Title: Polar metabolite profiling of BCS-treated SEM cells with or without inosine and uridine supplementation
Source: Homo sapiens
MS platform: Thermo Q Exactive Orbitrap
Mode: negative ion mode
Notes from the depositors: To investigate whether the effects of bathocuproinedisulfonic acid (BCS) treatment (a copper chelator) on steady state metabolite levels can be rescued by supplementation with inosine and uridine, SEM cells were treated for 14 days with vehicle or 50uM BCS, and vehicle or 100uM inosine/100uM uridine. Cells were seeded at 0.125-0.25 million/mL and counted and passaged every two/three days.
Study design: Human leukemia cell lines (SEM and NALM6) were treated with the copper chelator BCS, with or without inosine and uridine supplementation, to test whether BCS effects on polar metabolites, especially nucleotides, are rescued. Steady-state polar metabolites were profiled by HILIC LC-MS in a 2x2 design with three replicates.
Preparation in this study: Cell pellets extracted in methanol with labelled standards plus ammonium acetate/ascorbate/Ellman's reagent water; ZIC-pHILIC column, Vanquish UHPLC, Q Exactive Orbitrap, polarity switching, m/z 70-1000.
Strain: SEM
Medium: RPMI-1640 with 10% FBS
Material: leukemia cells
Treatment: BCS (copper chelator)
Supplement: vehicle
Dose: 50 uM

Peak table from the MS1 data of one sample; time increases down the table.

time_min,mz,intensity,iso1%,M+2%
15.18,123.058,2.6e4,-,-
15.18,235.122,2.4e4,-,-
15.18,312.894,2.3e4,-,-
15.18,228.161,1.9e4,-,-
15.18,173.119,1.9e4,-,-
15.20,89.024,4.7e5,-,-
15.20,298.914,7.6e4,-,-
15.20,257.925,5.5e4,-,-
15.20,169.989,2.6e4,-,-
15.20,211.967,2.4e4,-,-
15.20,134.917,2.3e4,-,-
15.20,297.917,2.2e4,-,-
15.20,293.997,2.1e4,-,-
15.20,250.145,2.1e4,-,-
15.20,179.036,2.0e4,-,-
15.22,269.212,2.4e4,-,-
15.22,355.042,2.2e4,-,-
15.22,329.925,2.0e4,-,-
15.24,358.881,3.3e4,-,-
15.24,226.182,2.4e4,-,-
15.24,121.001,2.1e4,-,-
15.24,151.052,2.1e4,-,-
15.26,135.031,1.5e6,-,-
15.26,76.970,3.3e5,-,-
15.26,228.999,1.3e5,-,-
15.26,363.997,2.7e4,-,-
15.26,132.032,2.4e4,-,-
15.26,239.020,1.8e4,-,-
15.26,216.052,1.7e4,-,-
15.28,80.965,7.1e5,-,-
15.28,145.016,4.1e5,-,-
15.28,117.021,3.6e5,-,-
15.28,268.046,7.8e4,-,-
15.28,282.993,3.7e4,-,-
15.28,185.156,3.4e4,-,-
15.28,169.099,2.2e4,-,-
15.28,108.023,1.8e4,-,-
15.30,112.990,2.0e5,-,-
15.30,185.119,3.0e4,-,-
15.30,124.989,2.6e4,-,-
15.30,135.047,2.3e4,-,-
15.30,210.034,2.2e4,-,-
15.30,391.982,2.2e4,-,-
15.32,175.017,3.8e4,-,-
15.32,398.957,2.8e4,-,-
15.32,607.938,2.8e4,-,-
15.32,339.057,2.5e4,-,-
15.32,317.015,2.5e4,-,-
15.32,482.962,2.1e4,-,-
15.34,335.008,1.8e5,16,-
15.34,92.027,2.4e4,-,-
15.36,271.987,2.0e5,14,-
15.36,445.951,6.4e4,-,-
15.36,365.994,6.1e4,-,-
15.36,175.033,4.6e4,-,-
15.36,549.932,3.0e4,-,-
15.36,182.994,2.9e4,-,-
15.36,371.974,2.3e4,-,-
15.36,351.057,2.3e4,-,-
15.36,297.883,2.3e4,-,-
15.36,260.918,1.9e4,-,-
15.38,314.006,3.5e4,-,-
15.38,216.993,2.8e4,-,-
15.38,494.861,2.0e4,-,-
15.38,233.925,1.8e4,-,-
15.40,330.980,2.7e4,-,-
15.40,394.758,2.2e4,-,-
15.42,96.960,5.9e5,-,-
15.42,240.871,2.8e4,-,-
15.42,103.041,2.3e4,-,-
15.42,211.019,2.0e4,-,-
15.44,184.992,5.6e4,-,-
15.44,446.943,4.9e4,-,-
15.44,492.864,3.9e4,-,-
15.44,336.869,3.3e4,-,-
15.44,193.025,2.3e4,-,-
15.44,487.200,2.2e4,-,-
15.44,155.073,2.1e4,-,-
15.46,444.948,2.9e5,-,-
15.46,245.954,8.5e4,-,-
15.46,444.965,8.0e4,-,-
15.46,130.052,2.8e4,-,-
15.46,150.003,2.4e4,-,-
15.46,365.009,2.3e4,-,-
15.46,258.008,2.3e4,-,-
15.46,335.902,1.9e4,-,-
15.48,141.003,1.4e5,-,-
15.48,138.003,7.2e4,-,-
15.48,394.938,6.4e4,-,-
15.48,333.010,2.8e4,-,-
15.48,288.975,2.8e4,-,-
15.48,151.053,2.4e4,-,-
15.48,242.961,2.1e4,-,-
15.48,375.038,1.8e4,-,-
15.50,336.328,2.1e4,-,-
15.50,308.990,1.7e4,-,-
15.52,389.047,3.8e4,-,-
15.52,174.964,2.7e4,-,-
15.52,176.934,2.5e4,-,-
15.52,269.249,2.1e4,-,-
15.52,219.042,2.1e4,-,-
15.52,174.910,1.8e4,-,-
15.52,593.977,1.8e4,-,-
15.54,790.941,7.3e4,36,-
15.54,260.929,2.1e4,-,-
15.56,359.026,5.5e4,-,-
15.56,408.003,3.5e4,-,-
15.56,165.998,2.0e4,-,-
15.58,144.977,2.3e4,-,-
15.58,274.950,1.9e4,-,-
15.60,494.890,4.6e4,-,-
15.60,390.474,3.5e4,-,-
15.60,189.041,2.9e4,-,-
15.60,94.977,2.6e4,-,-
15.60,543.952,2.0e4,-,-
15.60,235.122,2.0e4,-,-
15.60,171.000,1.9e4,-,-
15.60,216.052,1.8e4,-,-
15.60,228.161,1.8e4,-,-
15.62,138.021,4.8e5,-,-
15.62,145.016,4.3e5,-,-
15.62,112.989,2.1e5,-,-
15.62,395.000,3.3e4,-,-
15.62,328.031,2.9e4,-,-
15.62,199.955,2.0e4,-,-
15.62,180.061,1.8e4,-,-
15.64,389.475,1.3e5,30,-
15.64,779.962,1.1e5,-,-
15.64,247.987,4.2e4,-,-
15.64,233.031,2.8e4,-,-
15.64,94.984,2.5e4,-,-
15.64,222.983,2.2e4,-,-
15.64,126.987,2.1e4,-,-
15.66,166.045,2.7e4,-,-
15.66,310.878,2.5e4,-,-
15.66,185.970,2.3e4,-,-
15.68,96.960,5.8e5,-,-
15.68,87.009,3.5e5,-,-
15.68,468.959,3.3e4,-,-
15.68,501.216,2.6e4,-,-
15.68,398.967,2.1e4,-,-
15.68,136.941,2.1e4,-,-
15.68,183.114,1.9e4,-,-
15.70,124.005,3.0e4,-,-
15.70,253.002,2.8e4,-,-
15.70,85.004,2.3e4,-,-
15.70,380.863,2.3e4,-,-
15.70,284.974,1.9e4,-,-
15.70,217.977,1.8e4,-,-
15.72,780.965,4.1e4,61,-
15.72,234.922,1.9e4,-,-
15.74,398.957,2.4e4,-,-
15.74,88.040,2.2e4,-,-
15.74,274.880,2.1e4,-,-
15.74,351.057,1.9e4,-,-
15.76,112.989,2.0e5,-,-
15.76,138.972,2.5e4,-,-
15.76,184.962,2.5e4,-,-
15.76,297.917,1.8e4,-,-
15.76,130.089,1.7e4,-,-
15.78,90.028,2.1e4,-,-
15.78,153.994,1.9e4,-,-
15.78,334.896,1.8e4,-,-
15.80,586.992,2.9e4,-,-
15.82,111.010,3.8e5,-,-
15.82,570.998,1.0e5,34,-
15.82,287.004,2.8e4,-,-
15.82,114.935,2.4e4,-,-
15.82,134.917,2.4e4,-,-
15.82,240.871,2.0e4,-,-
15.82,260.918,2.0e4,-,-
15.82,177.093,1.8e4,-,-
15.82,139.010,1.8e4,-,-
15.84,363.977,3.0e5,10,-
15.84,112.989,1.9e5,-,-
15.84,175.018,4.0e4,-,-
15.84,368.055,2.9e4,-,-
15.84,371.975,2.9e4,-,-
15.84,391.982,2.2e4,-,-
15.84,287.953,2.0e4,-,-
15.84,151.052,1.9e4,-,-
15.84,175.036,1.8e4,-,-
15.86,173.047,2.8e4,-,-
15.86,275.041,2.4e4,-,-
15.86,118.024,2.1e4,-,-
15.86,135.021,1.9e4,-,-
15.86,185.010,1.9e4,-,-
15.88,405.031,1.1e5,-,-
15.88,430.864,2.6e4,-,-
15.88,334.998,2.0e4,-,-
15.88,123.058,2.0e4,-,-
15.88,174.948,1.7e4,-,-
15.88,139.010,1.7e4,-,-
15.90,277.144,2.3e4,-,-
15.90,175.088,2.0e4,-,-
15.90,276.017,1.9e4,-,-
15.93,336.898,6.9e4,-,-
15.93,175.034,4.2e4,-,-
15.93,170.998,3.1e4,-,-
15.93,197.997,2.6e4,-,-
15.93,188.987,1.9e4,-,-
15.95,353.975,2.5e4,-,-
15.95,239.020,2.0e4,-,-
15.95,210.034,2.0e4,-,-
15.95,215.020,1.8e4,-,-
15.97,174.938,2.4e4,-,-
15.97,279.939,2.3e4,-,-
15.97,309.984,2.2e4,-,-
15.97,281.249,2.1e4,-,-
15.97,127.053,1.8e4,-,-
15.99,381.988,3.5e5,18,-
15.99,112.989,1.7e5,-,-
15.99,193.025,2.6e4,-,-
15.99,211.019,2.0e4,-,-
16.01,111.010,3.8e5,-,-
16.01,394.757,2.2e4,-,-
16.01,388.945,2.0e4,-,-
16.01,276.901,1.9e4,-,-
16.03,398.967,2.6e4,-,-
16.03,169.099,2.0e4,-,-
16.05,112.989,1.5e5,-,-
16.05,335.902,2.8e4,-,-
16.05,238.892,2.6e4,-,-
16.05,297.917,2.5e4,-,-
16.05,485.134,2.5e4,-,-
16.05,127.078,2.1e4,-,-
16.05,513.164,1.8e4,-,-
16.07,76.970,3.3e5,-,-
16.07,206.031,2.4e4,-,-
16.07,329.925,2.2e4,-,-
16.07,383.969,2.1e4,-,-
16.07,132.032,1.8e4,-,-
16.09,130.052,2.1e4,-,-
16.09,196.980,1.9e4,-,-
16.09,420.854,1.8e4,-,-
16.09,308.990,1.8e4,-,-
16.09,381.969,1.7e4,-,-
16.11,261.966,1.7e5,-,-
16.11,533.059,6.1e4,-,-
16.11,297.883,2.3e4,-,-
16.11,226.182,2.3e4,-,-
16.11,334.896,2.2e4,-,-
16.13,330.980,2.6e4,-,-
16.13,450.948,2.2e4,-,-
16.13,175.087,2.0e4,-,-
16.17,197.997,2.3e4,-,-
16.17,204.031,2.0e4,-,-
16.17,219.042,2.0e4,-,-
16.19,111.010,3.7e5,-,-
16.19,277.943,1.7e5,-,-
16.19,174.963,2.6e4,-,-
16.19,262.970,2.0e4,-,-
16.19,288.975,2.0e4,-,-
16.19,100.012,2.0e4,-,-
16.19,126.906,1.9e4,-,-
16.21,145.016,4.2e5,-,-
16.21,117.021,3.1e5,-,-
16.21,211.019,2.1e4,-,-
16.21,145.985,2.1e4,-,-
16.21,135.047,1.9e4,-,-
16.23,196.904,4.2e4,-,-
16.23,199.026,2.7e4,-,-
16.23,166.045,2.5e4,-,-
16.23,339.057,2.1e4,-,-
16.23,121.001,2.0e4,-,-
16.23,337.898,1.9e4,-,-
16.25,92.027,2.3e4,-,-
16.25,281.249,2.3e4,-,-
16.25,363.996,2.1e4,-,-
16.25,383.968,2.0e4,-,-
16.27,155.011,2.1e4,-,-
16.27,193.025,1.9e4,-,-
16.27,388.945,1.8e4,-,-
16.27,350.993,1.7e4,-,-
16.29,499.149,2.7e4,-,-
16.29,185.970,1.9e4,-,-
16.29,90.028,1.7e4,-,-
16.31,94.984,2.8e4,-,-
16.31,332.897,2.2e4,-,-
16.33,136.941,2.1e4,-,-
16.33,217.977,1.8e4,-,-
16.35,312.894,2.9e4,-,-
16.35,123.058,2.1e4,-,-
16.35,313.165,1.8e4,-,-
16.37,406.903,1.3e5,-,-
16.37,328.925,1.3e5,-,-
16.37,369.987,7.5e4,-,-
16.37,442.962,4.6e4,-,-
16.37,370.944,2.3e4,-,-
16.37,178.052,1.9e4,-,-
16.37,380.863,1.7e4,-,-
16.39,274.880,2.6e4,-,-
16.39,408.900,2.2e4,-,-
16.39,124.005,2.1e4,-,-
16.41,80.965,5.8e5,-,-
16.41,242.962,2.2e4,-,-
16.41,132.032,2.2e4,-,-
16.41,334.003,2.1e4,-,-
16.41,85.004,2.0e4,-,-
16.41,226.182,1.9e4,-,-
16.43,283.961,4.2e4,-,-
16.43,134.962,3.1e4,-,-
16.43,398.956,2.8e4,-,-
16.43,219.042,2.2e4,-,-
16.43,276.901,2.1e4,-,-
16.43,137.942,1.9e4,-,-
16.43,258.008,1.8e4,-,-
16.43,151.052,1.8e4,-,-
16.45,394.938,5.5e4,-,-
16.45,196.980,3.4e4,-,-
16.45,94.978,2.4e4,-,-
16.45,284.974,2.2e4,-,-
16.47,350.861,3.8e4,-,-
16.47,222.983,2.2e4,-,-
16.47,339.057,1.9e4,-,-
16.47,150.003,1.8e4,-,-
16.49,550.919,4.3e4,-,-
16.49,414.845,2.8e4,-,-
16.49,94.984,2.6e4,-,-
16.49,334.998,1.8e4,-,-
16.51,126.032,2.0e4,-,-
16.54,207.013,3.3e4,-,-
16.54,341.109,2.2e4,-,-
16.54,484.880,2.2e4,-,-
16.56,401.959,2.1e5,14,7
16.56,425.971,1.3e5,-,-
16.56,158.977,8.5e4,-,-
16.56,399.021,3.9e4,-,-
16.56,216.993,2.6e4,-,-
16.56,388.892,2.0e4,-,-
16.58,292.891,3.9e4,-,-
16.58,174.985,2.4e4,-,-
16.58,395.174,2.0e4,-,-
16.58,156.003,1.8e4,-,-
16.60,236.912,4.5e4,-,-
16.60,124.005,2.6e4,-,-
16.60,250.145,2.0e4,-,-
16.62,297.917,2.1e4,-,-
16.62,274.881,1.9e4,-,-
16.62,123.021,1.8e4,-,-
16.64,112.989,1.8e5,-,-
16.64,178.052,2.0e4,-,-
16.64,194.047,1.8e4,-,-
16.66,117.021,3.0e5,6,-
16.66,336.869,3.3e4,-,-
16.66,357.010,2.2e4,-,-
16.68,243.180,2.0e4,-,-
16.68,226.182,1.8e4,-,-
16.70,207.031,1.8e4,-,-
16.72,136.865,4.0e4,-,-
16.72,197.997,2.1e4,-,-
16.74,99.009,3.7e5,-,-
16.74,210.932,6.4e4,-,-
16.74,392.864,3.1e4,-,-
16.74,417.031,2.3e4,-,-
16.74,199.098,1.9e4,-,-
16.74,408.899,1.8e4,-,-
16.76,208.935,1.1e5,-,-
16.76,173.047,2.2e4,-,-
16.76,90.028,1.9e4,-,-
16.76,143.036,1.7e4,-,-
16.78,134.866,9.2e4,-,-
16.78,314.886,6.1e4,-,-
16.78,407.902,3.1e4,-,-
16.78,235.954,2.9e4,-,-
16.78,183.001,2.2e4,-,-
16.78,277.144,1.7e4,-,-
16.80,111.010,3.4e5,-,-
16.80,286.912,7.0e4,-,-
16.80,380.863,1.8e4,-,-
16.82,288.909,2.9e4,-,-
16.82,128.009,1.9e4,-,-
16.84,127.053,2.4e4,-,-
16.84,130.089,2.0e4,-,-
16.84,102.020,1.8e4,-,-
16.86,197.997,2.3e4,-,-
16.86,104.036,1.9e4,-,-
16.88,132.869,1.3e5,-,-
16.88,297.883,3.9e4,-,-
16.88,313.931,3.4e4,-,-
16.88,380.047,2.1e4,-,-
16.88,216.052,1.7e4,-,-
16.90,145.016,4.4e5,-,-
16.90,117.021,2.9e5,-,-
16.90,175.018,3.6e4,-,-
16.90,151.053,2.3e4,-,-
16.90,242.905,1.8e4,-,-
16.92,155.011,1.9e4,-,-
16.92,395.173,1.7e4,-,-
16.94,138.021,3.9e5,-,-
16.96,124.005,2.6e4,-,-
16.96,243.180,2.0e4,-,-
16.98,228.994,1.2e5,-,-
16.98,426.991,2.0e4,-,-
16.98,398.957,1.9e4,-,-
17.00,207.013,2.1e4,-,-
17.00,153.993,1.8e4,-,-
17.00,127.016,1.7e4,-,-
17.02,169.088,1.7e4,-,-
17.05,111.010,3.4e5,-,-
